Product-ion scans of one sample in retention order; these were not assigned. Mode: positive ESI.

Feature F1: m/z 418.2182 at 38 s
418.2145	100
383.2372	5
136.0846	2
135.0800	14
121.0955	19
120.0883	36
119.0832	42
91.0515	5

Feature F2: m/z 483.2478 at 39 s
483.2457	100
415.2076	57
135.0846	4
119.0846	26
69.0462	31

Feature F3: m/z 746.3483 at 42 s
746.3397	6
432.2372	38
415.2100	100
315.1270	6
281.1377	4
149.0587	6
135.0833	4
119.0848	13

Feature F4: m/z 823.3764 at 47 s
823.3719	29
455.1798	4
455.1607	8
454.1696	11
453.1722	13
439.2026	5
437.1962	100
409.1663	54
408.1464	4

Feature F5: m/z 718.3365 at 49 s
718.3289	39
674.0256	5
656.0838	7
415.2102	100
304.3008	17
304.1340	15
303.1111	4
281.1313	10
272.1090	67
135.0801	12
119.0850	37

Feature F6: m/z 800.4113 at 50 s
740.1202	6
453.1774	3
449.1393	3
438.1876	3
437.1910	5
432.2274	29
415.2122	100
397.2050	8
386.2276	10
386.2023	7
369.1804	22
313.1263	11
281.1402	8
135.0797	5
119.0880	10

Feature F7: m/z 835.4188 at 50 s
835.4131	48
773.3214	5
453.1669	8
437.1942	53
421.2154	100

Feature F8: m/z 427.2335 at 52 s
322.9506	100
322.8974	17
262.9889	30
159.0804	35
59.0660	98

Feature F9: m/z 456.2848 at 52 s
456.2886	100
397.1968	5
396.2452	7
396.0767	7
358.9532	4
330.9229	6
163.0722	6
156.1435	3
119.0976	4
119.0838	13
102.1258	4
88.1141	25
59.0646	40

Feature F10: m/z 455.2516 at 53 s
455.2521	100
395.1558	3
395.0562	2
335.1934	2
59.0633	18

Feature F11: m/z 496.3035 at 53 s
496.3040	100
438.1997	10
437.1854	7
436.1974	2
119.0861	3
100.1166	22
83.0873	3
55.0577	1

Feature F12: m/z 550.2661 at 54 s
550.2678	100
533.2032	1
494.2041	18
494.1755	1
449.1474	26
407.1894	1
393.0847	12
337.0203	5
260.9904	3
147.1236	1

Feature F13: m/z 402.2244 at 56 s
402.2290	14
385.2023	22
251.1257	78
235.1301	12
133.0647	100
119.0917	4
105.0671	6
59.0647	5

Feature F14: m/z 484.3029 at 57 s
484.2986	100
133.0884	5
133.0656	5
119.0843	7
100.1128	8
88.1149	19
69.0520	4

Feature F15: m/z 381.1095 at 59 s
381.1118	100
274.9247	7
260.9594	11
216.9459	4
216.9334	7
172.9431	16
128.9559	1
69.0461	11

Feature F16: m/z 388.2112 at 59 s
388.2121	100
371.3030	1
371.2296	1
371.2032	21
325.1646	6
315.1273	23
221.1203	2
207.9097	1
175.0182	9
163.0742	7
133.0647	4
129.0521	1
105.0318	2

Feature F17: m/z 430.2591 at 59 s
430.2638	67
413.1983	100
395.1976	21
279.1237	18
251.1261	63
171.1183	5
147.0672	4
134.1055	17
133.0668	72
119.0893	8
88.1182	59
88.1101	17

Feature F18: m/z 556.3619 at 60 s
556.3616	100
538.3479	11
496.0787	3
483.1762	17
457.2554	9
439.2367	17
427.1244	1
397.1978	7
371.2369	4
335.1234	4
261.1086	7
119.0949	1
119.0859	10
100.1155	14
88.1176	2
55.0598	1

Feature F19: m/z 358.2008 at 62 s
358.1999	100
341.0907	25
313.1425	34
256.9625	4
239.0707	2
205.0869	10
149.0229	15
91.0555	7

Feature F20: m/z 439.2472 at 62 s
439.2489	95
274.9143	9
261.1165	64
261.1068	24
214.9586	100
212.9349	33
133.0631	46
119.0861	62
59.0675	17

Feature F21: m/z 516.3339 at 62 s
516.3356	100
499.2763	19
499.2630	6
311.2603	10
204.1790	20
204.1195	4
119.0874	12
102.1319	14
59.0626	7

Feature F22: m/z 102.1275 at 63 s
102.1298	100
74.0990	6
60.0840	9
60.0482	87
58.0689	7

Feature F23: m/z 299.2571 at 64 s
281.2468	28
281.2175	5
245.2173	5
243.0684	42
243.0550	7
235.2452	12
211.1677	18
194.9309	17
187.0035	100
179.1413	16
156.0999	44
130.9393	89
116.0557	3
96.9461	18
95.0854	15
83.0870	14
69.0744	8
57.0725	5

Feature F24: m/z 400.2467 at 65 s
400.2514	45
383.1788	7
337.1854	3
337.1717	6
249.1136	9
233.1158	61
187.1121	14
159.1192	7
133.0654	42
120.0902	4
119.0865	4
88.1133	100

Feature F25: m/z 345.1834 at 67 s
345.1818	33
328.0815	100
328.0079	20
327.1672	4
285.1621	6
262.9925	5
262.9735	6
252.0513	9
252.0008	5
251.1395	14
233.1273	3
229.1059	6
223.1122	12
221.0911	4
216.0251	4
215.0299	5
181.0149	10
153.0685	7
147.0856	3
145.0630	4
133.0682	3
131.0854	29
128.0618	4
115.0539	4
105.0331	7
104.9929	4
98.9860	8
91.0543	3

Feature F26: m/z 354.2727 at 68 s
354.2723	100
337.2780	18
337.2336	14
337.2072	8
337.1822	24
319.2570	8
319.2172	31
310.1708	8
309.2000	15
294.0343	6
291.1481	7
281.2431	5
271.9377	7
270.1033	5
255.1428	12
253.1467	33
252.2328	5
252.1767	5
247.9096	5
241.1890	5
233.9247	7
227.1371	5
211.1109	9
211.0649	11
210.1192	6
203.1458	6
199.1420	5
187.1166	10
175.1354	6
159.1227	11
151.1049	4
133.0990	9
133.0645	8
101.0591	5
88.1137	65
74.1009	6

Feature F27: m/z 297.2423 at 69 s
297.2427	46
281.0564	5
280.1638	45
279.2308	36
279.0872	4
265.2188	9
255.2226	3
214.9496	4
206.0964	8
206.0840	14
205.0881	11
184.0267	4
173.1302	4
163.1452	4
150.0261	100
149.0236	98
135.1145	5
127.1149	3
127.0851	5
122.0364	6
121.0283	6
109.1025	3
107.0853	3
57.0750	7

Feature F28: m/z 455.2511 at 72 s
455.2529	100
397.2139	5
334.9276	3
333.0144	2
310.8947	2
119.0881	9
59.0643	53

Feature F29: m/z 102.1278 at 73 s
102.1298	92
74.0975	6
60.0853	13
60.0483	100
58.0693	7

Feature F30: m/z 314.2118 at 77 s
314.2111	13
297.2390	6
279.2326	7
279.1719	20
261.1710	3
249.1668	10
161.0986	3
150.0245	4
149.0240	5
119.0863	100
117.0717	3
91.0562	6

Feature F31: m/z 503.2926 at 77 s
503.2989	100
443.0628	4
362.2879	43
362.2712	17
89.1188	20
88.1151	19

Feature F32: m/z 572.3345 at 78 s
572.3410	100
468.0882	2
184.0741	39
86.1010	1

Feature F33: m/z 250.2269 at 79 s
250.2248	100
208.1855	52
166.1341	43
164.1174	5
134.0733	6
124.0871	35
123.0785	14
105.0728	4
83.0583	6

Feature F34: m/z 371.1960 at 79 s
371.1966	100
250.9655	3
215.0862	5
159.0190	13
145.1027	8
128.9613	4
128.9485	4
59.0623	8

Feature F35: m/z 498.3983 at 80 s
498.3958	100
465.2742	8
438.1894	8
390.9767	28
372.9736	54
344.9364	13
327.1979	39
133.0869	25
102.1294	7
102.1172	11
89.0573	3

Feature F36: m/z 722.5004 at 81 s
722.5034	100
705.4709	30
133.0862	12

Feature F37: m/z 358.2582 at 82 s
358.2570	7
341.0929	100
313.1434	6
309.2062	12
281.2097	6
256.9652	9
253.1403	5
215.0282	3
152.0592	3
149.0263	4
145.1024	7

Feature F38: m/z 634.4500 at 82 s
634.4493	100
617.4272	17
491.2945	1
403.2204	1
335.2658	3
291.2411	2
291.2252	3
289.2568	1
247.2077	2
221.1298	1
209.1143	2
193.1178	1
177.1196	1
177.1111	2
149.0963	1
133.0859	2
131.0680	2
89.0619	1
88.1133	1
87.0444	1

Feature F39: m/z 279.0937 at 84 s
279.0960	100
219.0830	6
219.0538	17
219.0186	19
205.0855	10
201.0437	37
173.0541	5
159.0348	21
158.9943	30
149.0208	23
98.9778	44
54.9932	1
54.9871	2

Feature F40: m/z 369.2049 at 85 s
369.2052	100
309.1909	9
287.1281	6
287.1174	9
268.1652	9
249.0018	3
133.0614	4
119.0842	73

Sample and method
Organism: Homo sapiens
Sample: treatment: vehicle control (untreated); material: white adipose tissue; method: positive ion mode
Study: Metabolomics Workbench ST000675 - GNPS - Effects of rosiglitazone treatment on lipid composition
